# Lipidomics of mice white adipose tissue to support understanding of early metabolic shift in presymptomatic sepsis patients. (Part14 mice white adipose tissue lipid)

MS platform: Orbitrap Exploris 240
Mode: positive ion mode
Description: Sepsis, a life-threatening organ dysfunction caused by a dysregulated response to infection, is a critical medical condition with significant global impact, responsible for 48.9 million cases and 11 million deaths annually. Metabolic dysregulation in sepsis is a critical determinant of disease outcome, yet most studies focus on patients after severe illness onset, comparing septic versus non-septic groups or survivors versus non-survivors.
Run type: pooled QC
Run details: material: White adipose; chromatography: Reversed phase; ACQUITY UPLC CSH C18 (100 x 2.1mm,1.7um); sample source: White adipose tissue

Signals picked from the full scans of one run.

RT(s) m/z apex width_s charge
837 371.101 4.0e6 5 -
837 1164.283 4.0e6 6 -
837 1373.360 3.9e6 11 -
837 1205.324 3.9e6 4 1
837 305.092 3.1e6 3 -
837 305.841 2.8e6 3 -
837 344.976 2.7e6 4 -
837 1236.355 2.5e6 5 -
837 1246.355 2.2e6 3 -
837 1179.291 2.2e6 7 -
837 308.026 1.9e6 6 -
838 1172.303 4.6e6 3 -
838 1368.263 3.6e6 8 1
838 1366.258 2.9e6 6 1
838 355.070 8.5e6 6 -
838 415.037 2.7e6 6 -
838 445.120 2.6e6 6 -
838 1388.287 2.3e6 5 -
838 1163.283 2.2e6 10 -
839 1041.191 7.7e6 3 -
839 965.249 6.9e6 3 1
839 963.251 5.3e6 3 1
839 1242.174 4.7e6 3 -
839 1067.348 2.6e6 3 -
839 1025.314 2.3e6 3 -
839 925.272 1.9e6 14 -
839 260.088 1.8e6 3 -
839 260.588 1.6e6 3 -
839 260.338 1.6e6 3 -
840 1083.380 8.7e6 3 1
840 1082.378 7.3e6 3 -
840 983.295 3.6e6 3 1
840 937.307 3.6e6 3 1
840 936.306 3.5e6 3 -
840 660.556 1.7e6 4 -
840 1325.322 7.8e6 4 1
840 1442.256 7.3e6 5 1
840 1447.257 3.4e6 9 1
840 564.645 2.7e6 4 -
840 1342.338 2.3e6 8 -
